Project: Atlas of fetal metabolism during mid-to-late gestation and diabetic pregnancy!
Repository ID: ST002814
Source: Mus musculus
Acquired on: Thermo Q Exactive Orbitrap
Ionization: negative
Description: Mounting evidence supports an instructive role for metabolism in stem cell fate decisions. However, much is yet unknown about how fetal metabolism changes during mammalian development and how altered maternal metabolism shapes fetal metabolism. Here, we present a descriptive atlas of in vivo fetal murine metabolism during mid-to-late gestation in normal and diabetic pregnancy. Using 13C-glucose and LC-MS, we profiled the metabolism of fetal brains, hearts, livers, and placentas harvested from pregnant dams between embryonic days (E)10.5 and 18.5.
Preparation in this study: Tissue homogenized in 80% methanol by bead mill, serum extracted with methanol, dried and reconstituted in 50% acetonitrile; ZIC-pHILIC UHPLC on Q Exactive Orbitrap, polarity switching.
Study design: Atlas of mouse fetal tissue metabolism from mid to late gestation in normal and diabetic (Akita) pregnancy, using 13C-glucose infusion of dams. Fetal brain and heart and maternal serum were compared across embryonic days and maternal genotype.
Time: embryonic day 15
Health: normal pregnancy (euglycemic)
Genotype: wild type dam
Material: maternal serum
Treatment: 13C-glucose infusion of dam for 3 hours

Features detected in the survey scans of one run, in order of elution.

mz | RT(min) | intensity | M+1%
264.9423 | 13.31 | 1.5e4 | -
470.0067 | 13.31 | 1.3e4 | -
184.9331 | 13.37 | 4.0e4 | -
257.9236 | 13.37 | 3.8e4 | -
260.9281 | 13.37 | 3.0e4 | -
398.8708 | 13.37 | 2.3e4 | -
94.9689 | 13.37 | 2.1e4 | -
360.8674 | 13.37 | 1.6e4 | -
297.9160 | 13.43 | 3.9e4 | -
360.8865 | 13.43 | 2.4e4 | -
319.8977 | 13.43 | 2.1e4 | -
221.9347 | 13.43 | 1.4e4 | -
270.9755 | 13.43 | 1.3e4 | -
400.8593 | 13.43 | 1.3e4 | -
378.8782 | 13.49 | 1.6e4 | -
338.8852 | 13.49 | 1.5e4 | -
358.8788 | 13.55 | 3.6e4 | -
182.9784 | 13.61 | 3.9e4 | -
184.9698 | 13.61 | 1.7e4 | -
184.9770 | 13.61 | 1.2e4 | -
185.0280 | 13.67 | 3.0e4 | -
342.8636 | 13.67 | 1.7e4 | -
322.8467 | 13.67 | 1.7e4 | -
260.8726 | 13.72 | 1.7e5 | -
398.8225 | 13.72 | 1.2e5 | -
336.8970 | 13.72 | 8.2e4 | 23
118.9406 | 13.72 | 6.1e4 | -
282.8544 | 13.72 | 4.7e4 | -
252.9232 | 13.72 | 4.5e4 | -
420.8047 | 13.72 | 4.3e4 | -
184.9884 | 13.72 | 3.9e4 | -
378.8414 | 13.72 | 2.3e4 | -
198.9074 | 13.72 | 2.3e4 | -
358.8363 | 13.72 | 2.1e4 | -
442.7861 | 13.72 | 1.9e4 | -
276.8465 | 13.72 | 1.6e4 | -
380.8308 | 13.72 | 1.6e4 | -
190.9472 | 13.72 | 1.5e4 | -
471.9592 | 13.72 | 1.4e4 | -
298.8281 | 13.72 | 1.2e4 | -
191.0273 | 13.72 | 1.2e4 | -
358.8488 | 13.78 | 1.9e4 | -
94.9914 | 13.84 | 2.6e5 | -
182.9806 | 13.84 | 3.3e4 | -
335.9007 | 13.84 | 2.2e4 | -
159.0648 | 13.84 | 1.4e4 | -
320.8609 | 13.84 | 1.3e4 | -
340.8384 | 13.90 | 1.8e5 | -
158.9238 | 13.90 | 1.3e5 | -
174.9454 | 13.90 | 1.1e5 | -
362.8205 | 13.90 | 5.7e4 | -
384.8023 | 13.90 | 2.1e4 | -
438.8146 | 13.90 | 1.8e4 | -
356.8126 | 13.90 | 1.5e4 | -
551.9252 | 13.90 | 1.5e4 | -
270.0068 | 13.96 | 2.6e4 | -
118.9499 | 14.02 | 6.7e4 | -
136.9605 | 14.02 | 3.8e4 | -
184.9306 | 14.02 | 3.4e4 | -
191.0462 | 14.08 | 1.7e4 | -
135.9434 | 14.08 | 1.7e4 | -
234.9125 | 14.08 | 1.4e4 | -
198.9656 | 14.08 | 1.3e4 | -
411.0881 | 14.14 | 1.6e4 | -
343.0620 | 14.14 | 1.6e4 | -
478.7886 | 14.14 | 1.5e4 | -
276.9427 | 14.20 | 1.2e4 | -
174.9163 | 14.25 | 1.9e4 | -
214.9382 | 14.25 | 1.8e4 | -
215.0460 | 14.31 | 1.4e4 | -
307.9938 | 14.31 | 1.3e4 | -
94.9673 | 14.37 | 1.9e4 | -
484.8775 | 14.37 | 1.5e4 | -
156.9472 | 14.43 | 1.4e4 | -
297.1516 | 14.43 | 1.2e4 | -
182.9379 | 14.49 | 8.4e4 | -
168.0485 | 14.49 | 4.4e4 | -
79.9554 | 14.49 | 1.3e4 | -
436.8681 | 14.49 | 1.3e4 | -
158.9424 | 14.55 | 8.6e4 | -
180.9507 | 14.55 | 2.2e4 | -
236.9203 | 14.55 | 2.2e4 | -
234.9249 | 14.55 | 1.3e4 | -
196.9275 | 14.61 | 3.2e4 | -
182.9463 | 14.67 | 3.7e4 | -
408.8883 | 14.67 | 2.5e4 | -
312.9023 | 14.67 | 2.4e4 | -
310.9008 | 14.67 | 1.3e4 | -
183.0274 | 14.73 | 1.1e5 | -
182.9874 | 14.73 | 9.7e4 | -
250.0356 | 14.73 | 9.5e4 | -
416.8309 | 14.73 | 2.6e4 | -
94.9690 | 14.73 | 2.4e4 | -
286.0120 | 14.73 | 2.2e4 | -
510.8736 | 14.73 | 1.5e4 | -
194.9387 | 14.78 | 4.2e4 | -
251.9460 | 14.78 | 3.2e4 | -
293.9767 | 14.78 | 1.3e4 | -
182.8979 | 14.84 | 9.1e4 | -
184.9334 | 14.84 | 3.9e4 | -
